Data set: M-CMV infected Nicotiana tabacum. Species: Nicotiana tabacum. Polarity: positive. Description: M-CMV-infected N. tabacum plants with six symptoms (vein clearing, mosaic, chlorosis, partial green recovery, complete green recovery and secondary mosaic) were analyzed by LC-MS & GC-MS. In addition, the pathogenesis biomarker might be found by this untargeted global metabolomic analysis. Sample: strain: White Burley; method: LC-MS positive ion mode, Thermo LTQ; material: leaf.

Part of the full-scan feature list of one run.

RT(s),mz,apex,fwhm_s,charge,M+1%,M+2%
34,591.1,2.6e4,4,-,-,-
34,791.3,2.5e4,3,-,-,-
34,531.9,2.5e4,6,-,-,-
34,669.2,2.4e4,5,-,-,-
34,390.9,2.2e4,3,-,-,-
34,540.8,2.2e4,4,-,-,-
34,820.5,2.1e4,3,-,-,-
34,347.5,2.1e4,3,-,-,-
34,350.0,2.0e4,5,-,-,-
34,216.4,1.9e4,2,-,-,-
34,660.1,1.9e4,2,-,-,-
34,366.7,1.8e4,4,-,-,-
34,647.4,1.8e4,3,-,-,-
34,740.0,1.7e4,3,-,-,-
34,561.3,1.7e4,3,-,-,-
34,316.9,1.7e4,3,-,-,-
34,967.0,1.6e4,2,-,-,-
34,995.4,1.6e4,3,-,-,-
34,445.1,1.6e4,9,-,-,-
34,734.9,1.5e4,3,-,-,-
34,970.9,1.5e4,3,1,91,-
34,673.0,1.5e4,3,-,-,-
34,408.9,1.4e4,7,-,-,-
34,240.1,1.3e4,5,-,-,-
34,384.8,1.3e4,2,-,-,-
34,717.9,1.2e4,8,-,-,-
34,422.2,1.2e4,3,-,-,-
34,855.3,1.2e4,6,-,-,-
34,289.9,1.2e4,5,-,-,-
34,176.9,6.1e4,5,-,-,-
34,474.9,6.0e4,6,1,50,-
34,363.3,5.0e4,6,-,-,-
34,134.2,4.9e4,6,-,-,-
34,192.9,4.6e4,7,-,-,-
34,572.9,4.4e4,6,-,-,-
34,142.3,3.6e4,4,-,-,-
34,238.9,3.1e4,7,1,25,-
34,206.0,3.0e4,4,-,-,-
34,161.0,2.7e4,6,-,-,-
34,477.0,2.6e4,7,-,-,-
34,446.1,2.3e4,5,1,45,-
34,575.1,2.3e4,5,-,-,-
34,560.2,2.1e4,2,-,-,-
34,482.6,2.1e4,6,-,-,-
34,602.6,2.1e4,3,-,-,-
34,483.5,2.1e4,3,-,-,-
34,524.1,1.9e4,3,-,-,-
34,767.1,1.9e4,4,-,-,-
34,940.1,1.8e4,4,-,-,-
34,296.9,1.8e4,5,-,-,-
34,426.5,1.8e4,3,-,-,-
34,617.8,1.8e4,3,-,-,-
34,265.9,1.8e4,6,-,-,-
34,687.0,1.6e4,7,-,-,-
34,462.1,1.6e4,8,-,-,-
34,655.1,1.6e4,4,-,-,-
34,425.8,1.4e4,3,-,-,-
34,782.3,1.3e4,5,-,-,-
34,624.1,1.2e4,5,-,-,-
34,275.9,1.2e4,3,-,-,-
34,654.3,1.2e4,5,-,-,-
34,811.2,1.2e4,9,-,-,-
34,915.0,1.2e4,4,-,-,-
34,661.9,1.2e4,8,-,-,-
35,264.7,5.2e4,7,-,-,-
35,183.0,5.1e4,5,-,-,-
35,212.8,4.8e4,3,-,-,-
35,363.8,4.7e4,5,-,-,-
35,380.3,3.7e4,8,-,-,-
35,204.0,3.3e4,7,-,-,-
35,254.8,3.0e4,5,-,-,-
35,261.0,2.9e4,1,-,-,-
35,531.1,2.9e4,3,-,-,-
35,477.6,2.7e4,3,-,-,-
35,417.7,2.6e4,5,-,-,-
35,416.9,2.5e4,5,-,-,-
35,411.3,2.3e4,6,-,-,-
35,728.5,2.2e4,2,-,-,-
35,444.2,2.2e4,5,-,-,-
35,547.5,2.1e4,3,-,-,-
35,703.8,2.1e4,6,-,-,-
35,510.3,2.0e4,3,-,-,-
35,683.7,1.9e4,3,-,-,-
35,834.3,1.9e4,2,-,-,-
35,496.4,1.8e4,4,-,-,-
35,959.4,1.6e4,3,-,-,-
35,505.1,1.6e4,6,-,-,-
35,595.2,1.6e4,4,-,-,-
35,737.1,1.6e4,5,-,-,-
35,421.3,1.6e4,3,-,-,-
35,408.1,1.6e4,2,-,-,-
35,895.4,1.6e4,6,-,-,-
35,964.7,1.6e4,3,-,-,-
35,498.1,1.5e4,3,-,-,-
35,495.3,1.5e4,3,-,-,-
35,427.5,1.5e4,3,-,-,-
35,858.3,1.5e4,3,-,-,-
35,241.0,1.4e4,7,-,-,-
35,649.1,1.4e4,6,-,-,-
35,282.3,1.4e4,3,-,-,-
35,853.4,1.4e4,4,-,-,-
35,440.9,1.3e4,3,-,-,-
35,675.5,1.2e4,4,-,-,-
35,588.9,4.7e4,8,1,62,-
35,155.0,4.6e4,5,-,-,-
35,718.8,3.5e4,3,-,-,-
35,129.2,3.1e4,3,-,-,-
35,380.7,2.9e4,5,-,-,-
35,379.9,2.8e4,5,-,-,-
35,476.3,2.6e4,5,-,-,-
35,212.1,2.6e4,6,-,-,-
35,537.9,2.6e4,2,-,-,-
35,273.9,2.5e4,3,-,-,-
35,832.9,2.4e4,6,-,-,-
35,704.7,2.4e4,6,-,-,-
35,983.9,2.0e4,3,-,-,-
35,872.8,1.9e4,3,-,-,-
35,697.9,1.7e4,4,-,-,-
35,576.0,1.6e4,6,-,-,-
35,944.5,1.5e4,3,-,-,-
35,696.0,1.4e4,7,-,-,-
35,769.0,1.3e4,3,-,-,-
35,365.5,1.3e4,6,-,-,-
35,561.9,1.2e4,4,-,-,-
35,596.6,1.2e4,2,-,-,-
35,902.1,1.2e4,3,-,-,-
36,362.3,5.1e4,6,-,-,-
36,348.8,4.0e4,8,-,-,-
36,164.2,3.3e4,3,-,-,-
36,528.9,3.2e4,6,-,-,-
36,379.5,2.7e4,6,-,-,-
36,574.0,2.6e4,5,-,-,-
36,632.8,2.5e4,5,-,-,-
36,378.4,2.2e4,5,-,-,-
36,525.4,2.2e4,4,-,-,-
36,690.2,2.0e4,2,-,-,-
36,559.3,1.8e4,3,-,-,-
36,509.7,1.7e4,5,-,-,-
36,789.0,1.5e4,2,-,-,-
36,789.9,1.5e4,5,-,-,-
36,692.1,1.5e4,4,-,-,-
36,728.0,1.3e4,3,-,-,-
36,661.0,1.3e4,6,-,-,-
36,745.9,1.2e4,5,-,-,-
36,852.1,1.2e4,5,-,-,-
36,643.0,2.0e4,4,-,-,-
36,420.1,2.0e4,4,-,-,-
36,415.0,1.7e4,5,-,-,-
36,755.7,1.3e4,4,-,-,-
36,567.0,1.9e4,8,-,-,-
36,659.2,1.9e4,3,-,-,-
36,430.4,1.6e4,2,-,-,-
36,304.9,1.5e4,4,-,-,-
36,481.6,1.4e4,9,-,-,-
36,353.0,1.4e4,6,-,-,-
36,946.9,1.3e4,3,-,-,-
36,736.0,1.3e4,3,-,-,-
36,687.9,1.3e4,8,-,-,-
36,905.8,1.2e4,3,-,-,-
36,480.8,1.2e4,3,-,-,-
36,557.9,1.2e4,3,-,-,-
36,747.8,1.2e4,4,-,-,-
37,252.8,5.5e4,7,-,-,-
37,204.9,4.2e4,5,-,-,-
37,317.3,4.1e4,4,1,32,-
37,201.0,2.5e4,5,-,-,-
37,581.3,2.2e4,3,-,-,-
37,696.8,1.8e4,7,-,-,-
37,741.1,1.8e4,3,-,-,-
37,567.9,1.7e4,8,-,-,-
37,816.7,1.6e4,3,-,-,-
37,864.7,1.3e4,5,-,-,-
37,550.9,5.7e4,3,-,-,-
37,298.8,4.8e4,2,-,-,-
37,367.1,3.2e4,2,-,-,-
37,323.1,3.1e4,2,-,-,-
37,634.7,2.3e4,5,-,-,-
37,453.0,2.3e4,8,-,-,-
37,383.0,2.3e4,2,-,-,-
37,255.1,2.1e4,4,-,-,-
37,664.7,2.0e4,3,1,38,-
37,650.8,1.9e4,3,-,-,-
37,666.9,1.8e4,7,-,-,-
37,720.8,1.5e4,3,-,-,-
37,882.8,1.5e4,3,-,-,-
37,324.3,1.4e4,4,-,-,-
38,504.8,6.5e4,2,-,-,-
38,404.9,6.2e4,1,-,-,-
38,488.9,5.0e4,2,-,-,-
38,656.7,3.6e4,3,-,-,-
38,756.7,3.4e4,2,-,-,-
38,490.8,3.4e4,2,-,-,-
38,840.5,3.2e4,3,-,-,-
38,406.8,2.9e4,2,-,-,-
38,422.8,2.9e4,2,-,-,-
38,658.7,2.2e4,4,-,-,-
38,716.8,2.0e4,2,-,-,-
38,726.9,1.8e4,3,-,-,-
38,528.6,1.8e4,9,-,-,-
38,724.8,1.8e4,2,-,-,-
38,825.9,1.7e4,2,1,81,-
38,824.7,1.7e4,2,-,-,-
38,894.7,1.7e4,2,-,-,-
38,800.8,1.6e4,3,1,56,-
38,708.7,1.5e4,2,-,-,-
38,694.8,1.5e4,5,-,-,-
38,986.7,1.4e4,5,-,-,-
38,904.7,1.4e4,4,-,-,-
38,908.5,1.3e4,3,-,-,-
38,916.6,1.3e4,3,-,-,-
38,876.7,1.3e4,3,-,-,-
38,884.4,1.3e4,2,-,-,-
38,596.2,1.3e4,3,-,-,-
38,191.0,6.5e4,2,-,-,-
38,358.8,5.7e4,2,-,-,-
38,274.9,5.5e4,1,-,-,-
38,710.6,4.9e4,2,-,-,-
38,343.0,4.4e4,2,-,-,-
38,618.7,4.4e4,2,-,-,-
38,628.8,4.3e4,2,-,-,-
38,786.6,4.1e4,2,1,30,-
38,510.9,4.0e4,2,-,-,-
38,610.7,3.6e4,2,-,-,-
38,536.9,3.5e4,2,-,-,-
38,442.8,3.3e4,2,-,-,-
38,259.0,3.2e4,2,-,-,-
38,712.7,3.2e4,3,-,-,-
38,702.7,3.1e4,3,-,-,-
38,594.7,3.0e4,2,-,-,-
38,427.0,3.0e4,2,-,-,-
38,784.8,2.8e4,2,-,-,-
38,862.6,2.3e4,2,-,-,-
38,463.0,2.3e4,3,-,-,-
38,754.7,2.2e4,2,-,-,-
38,706.5,2.1e4,2,-,-,-
38,746.8,2.0e4,2,-,-,-
38,742.7,2.0e4,4,-,-,-
38,768.6,2.0e4,2,-,-,-
38,612.8,1.9e4,2,1,57,-
38,870.6,1.9e4,3,1,89,-
38,762.6,1.9e4,5,-,-,-
38,838.7,1.8e4,3,-,-,-
38,788.6,1.7e4,1,-,-,-
38,360.9,1.7e4,3,-,-,-
38,622.7,1.7e4,2,-,-,-
38,627.9,1.6e4,2,-,-,-
38,646.7,1.6e4,2,1,62,-
38,810.3,1.5e4,4,-,-,-
38,211.0,1.4e4,5,-,-,-
38,820.7,1.4e4,3,-,-,-
38,698.7,1.4e4,5,-,-,-
38,714.8,1.4e4,6,1,60,-
38,874.2,1.2e4,2,1,66,-
38,630.7,1.2e4,3,-,-,-
38,994.5,1.2e4,4,-,-,-
38,902.6,1.2e4,2,-,-,-
38,952.6,1.2e4,3,-,-,-
38,438.8,6.3e4,3,-,-,-
38,526.9,6.3e4,2,-,-,-
38,516.8,6.2e4,2,1,21,-
38,522.8,6.1e4,2,-,-,-
38,84.9,6.0e4,4,-,-,-
38,450.9,5.6e4,3,-,-,-
38,608.7,5.3e4,2,-,-,-
38,264.9,5.2e4,2,-,-,-
38,542.9,4.4e4,2,-,-,-
38,600.7,4.1e4,2,1,32,-
38,596.8,4.1e4,2,-,-,-
38,598.6,3.7e4,2,-,-,-
38,518.9,3.3e4,4,-,-,-
38,428.9,3.2e4,5,-,-,-
38,500.8,3.0e4,2,-,-,-
38,506.8,2.8e4,2,-,-,-
38,670.8,2.7e4,2,-,-,-
38,682.6,2.7e4,3,-,-,-
38,602.7,2.6e4,2,-,-,-
38,692.6,2.5e4,3,-,-,-
38,684.5,2.4e4,3,-,-,-
38,758.7,2.4e4,3,-,-,-
38,674.5,2.2e4,3,-,-,-
38,944.7,2.2e4,1,-,-,-
38,419.0,2.1e4,1,-,-,-
38,973.6,2.1e4,2,-,-,-
38,285.0,2.1e4,4,-,-,-
38,750.7,2.0e4,3,-,-,-
38,578.9,2.0e4,3,-,-,-
38,748.6,2.0e4,6,-,-,-
38,956.5,2.0e4,2,-,-,-
38,620.8,1.9e4,2,-,-,-
38,878.3,1.9e4,2,1,68,-
38,936.6,1.9e4,2,-,-,-
38,676.6,1.9e4,2,-,-,-
38,350.9,1.9e4,3,-,-,-
38,424.8,1.9e4,2,-,-,-
38,734.5,1.9e4,3,-,-,-
38,860.8,1.8e4,3,-,-,-
38,988.7,1.7e4,2,-,-,-
38,976.4,1.7e4,3,-,-,-
38,770.8,1.7e4,3,-,-,-
38,842.6,1.7e4,2,-,-,-
38,958.5,1.7e4,2,-,-,-
38,571.0,1.7e4,2,-,-,-
38,434.6,1.6e4,2,-,-,-
38,919.7,1.6e4,6,-,-,-
38,689.6,1.6e4,2,-,-,-
38,677.8,1.6e4,3,-,-,-
38,502.9,1.6e4,3,-,-,-
38,980.5,1.5e4,2,-,-,-
38,109.0,1.5e4,2,-,-,-
38,882.2,1.5e4,2,-,-,-
38,813.7,1.5e4,2,1,73,-
38,333.0,1.5e4,2,-,-,-
38,562.8,1.5e4,2,-,-,-
38,812.4,1.4e4,2,-,-,-
38,828.5,1.4e4,2,-,-,-
38,736.5,1.4e4,1,-,-,-
38,844.7,1.4e4,5,-,-,-
38,798.6,1.3e4,2,-,-,-
38,482.9,1.3e4,2,-,-,-
38,738.7,1.3e4,4,-,-,-
38,950.6,1.3e4,4,-,-,-
38,933.8,1.2e4,2,-,-,-
39,175.1,5.8e4,2,-,-,-
39,346.9,3.2e4,3,-,-,-
39,580.8,3.2e4,3,-,-,-
39,432.6,3.2e4,5,-,-,-
39,494.8,2.3e4,4,-,-,-
39,662.8,1.8e4,5,-,-,-
39,983.8,1.4e4,2,-,-,-
39,341.0,1.4e4,2,-,-,-
39,790.4,1.2e4,4,-,-,-
39,800.1,1.2e4,8,-,-,-
39,171.1,6.1e4,4,-,-,-
39,172.0,5.7e4,2,-,-,-
39,223.1,4.9e4,2,-,-,-
39,330.9,2.4e4,1,-,-,-
39,173.0,2.2e4,7,-,-,-
39,299.2,1.2e4,2,-,-,-
40,90.0,4.7e4,2,-,-,-
40,152.1,5.3e4,4,-,-,-
40,307.0,4.0e4,2,1,16,-
40,337.4,1.3e4,2,-,-,-
41,338.3,5.7e4,2,-,-,-
41,201.3,4.9e4,4,-,-,-
41,151.1,3.2e4,12,-,-,-
41,307.2,2.0e4,3,1,31,-
41,349.3,1.9e4,3,-,-,-
41,335.0,1.8e4,4,1,16,-
41,411.5,1.5e4,1,1,36,-
41,284.0,1.9e4,2,-,-,-
42,332.2,4.3e4,3,-,-,-
42,350.1,3.2e4,3,-,-,-
42,141.1,2.7e4,2,-,-,-
42,367.2,2.6e4,2,1,23,15
42,258.2,2.5e4,2,-,-,-
42,140.1,1.6e4,4,-,-,-
42,252.2,1.5e4,2,-,-,-
42,300.0,1.3e4,3,-,-,-
42,131.2,1.2e4,2,-,-,-
42,195.0,5.5e4,2,-,-,-
42,177.1,5.5e4,2,-,-,-
42,228.1,5.3e4,4,1,12,-
42,85.0,4.7e4,2,-,-,-
42,127.0,4.2e4,4,-,-,-
42,220.1,2.7e4,3,-,-,-
42,97.0,2.2e4,3,-,-,-
42,249.2,1.5e4,5,-,-,-
42,114.1,1.5e4,13,-,-,-
42,221.2,1.4e4,4,-,-,-
42,162.4,3.3e4,2,-,-,-
42,342.2,1.7e4,2,-,-,-
42,175.1,1.3e4,2,-,-,-
43,222.1,3.3e4,5,-,-,-
43,256.1,1.9e4,3,-,-,-
43,298.0,1.5e4,2,-,-,-
43,159.1,1.4e4,6,-,-,-
43,305.2,1.2e4,2,-,-,-
43,310.2,4.1e4,2,1,33,9
43,100.1,3.8e4,2,-,-,-
43,129.1,3.7e4,2,-,-,-
43,269.1,2.7e4,2,1,31,-
44,154.1,6.3e4,3,-,-,-
44,360.2,5.3e4,5,1,16,14
44,161.1,3.4e4,2,-,-,-
44,111.0,2.4e4,4,-,-,-
44,165.1,2.0e4,9,-,-,-
44,373.5,6.6e4,3,-,-,-
44,203.1,5.1e4,5,-,-,-
44,295.3,2.3e4,2,-,-,-
44,110.1,1.9e4,4,-,-,-
44,359.5,1.2e4,3,-,-,-
44,337.2,1.4e4,2,-,-,-
45,532.2,2.8e4,2,1,27,9
45,125.0,1.5e4,6,-,-,-
45,455.3,1.2e4,3,-,-,-
45,850.0,5.4e4,2,1,32,6
45,234.2,4.6e4,2,-,-,-
45,235.3,2.8e4,2,-,-,-
45,308.1,2.4e4,2,-,-,-
45,439.4,1.2e4,3,-,-,-
